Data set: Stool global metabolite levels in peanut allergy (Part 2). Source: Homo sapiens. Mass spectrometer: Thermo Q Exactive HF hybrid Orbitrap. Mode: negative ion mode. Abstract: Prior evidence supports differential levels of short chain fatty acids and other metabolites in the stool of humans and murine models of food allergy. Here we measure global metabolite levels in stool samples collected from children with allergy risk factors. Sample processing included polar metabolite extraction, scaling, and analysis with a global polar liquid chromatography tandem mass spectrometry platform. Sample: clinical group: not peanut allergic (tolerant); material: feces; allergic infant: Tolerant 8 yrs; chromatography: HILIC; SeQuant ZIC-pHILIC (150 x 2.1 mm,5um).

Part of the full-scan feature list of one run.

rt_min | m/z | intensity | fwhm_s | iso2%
7.95 | 125.0349 | 4.8e4 | 7 | -
7.98 | 131.0898 | 1.5e5 | 7 | -
7.98 | 231.1238 | 1.1e5 | 16 | -
7.98 | 173.0927 | 9.4e4 | 23 | -
7.98 | 96.9687 | 8.9e4 | 7 | -
7.98 | 346.0596 | 8.6e4 | 10 | -
7.98 | 170.0454 | 8.4e4 | 24 | -
7.98 | 171.1386 | 7.3e4 | 26 | -
7.98 | 99.5458 | 6.8e4 | 8 | -
7.98 | 142.0501 | 6.7e4 | 7 | -
7.98 | 245.1027 | 5.9e4 | 15 | -
7.98 | 179.0014 | 5.8e4 | 8 | -
7.98 | 265.0677 | 5.1e4 | 19 | -
7.98 | 225.0763 | 3.9e4 | 20 | -
7.98 | 285.1343 | 3.9e4 | 7 | -
7.98 | 262.0394 | 3.5e4 | 24 | -
8.00 | 231.0509 | 1.8e5 | 17 | -
8.00 | 147.0297 | 1.3e5 | 25 | -
8.00 | 114.0552 | 1.1e5 | 11 | -
8.00 | 471.1719 | 7.1e4 | 13 | -
8.00 | 291.0722 | 6.9e4 | 25 | -
8.00 | 201.0402 | 6.6e4 | 30 | -
8.00 | 406.1354 | 6.5e4 | 11 | -
8.00 | 128.0709 | 6.3e4 | 12 | -
8.00 | 151.0395 | 5.5e4 | 8 | -
8.00 | 184.1099 | 5.2e4 | 13 | -
8.00 | 87.0075 | 5.1e4 | 7 | -
8.00 | 349.0710 | 4.7e4 | 11 | -
8.00 | 219.0870 | 4.3e4 | 39 | -
8.00 | 113.0236 | 4.2e4 | 25 | -
8.00 | 117.0184 | 4.1e4 | 27 | -
8.00 | 172.9908 | 4.1e4 | 6 | -
8.00 | 244.0495 | 4.1e4 | 11 | -
8.00 | 211.0607 | 4.0e4 | 28 | -
8.00 | 301.0927 | 3.9e4 | 28 | -
8.00 | 288.1088 | 3.5e4 | 24 | -
8.03 | 131.0343 | 9.1e4 | 15 | -
8.03 | 142.0504 | 7.6e4 | 7 | -
8.03 | 138.0554 | 5.5e4 | 19 | -
8.03 | 191.1073 | 5.3e4 | 12 | -
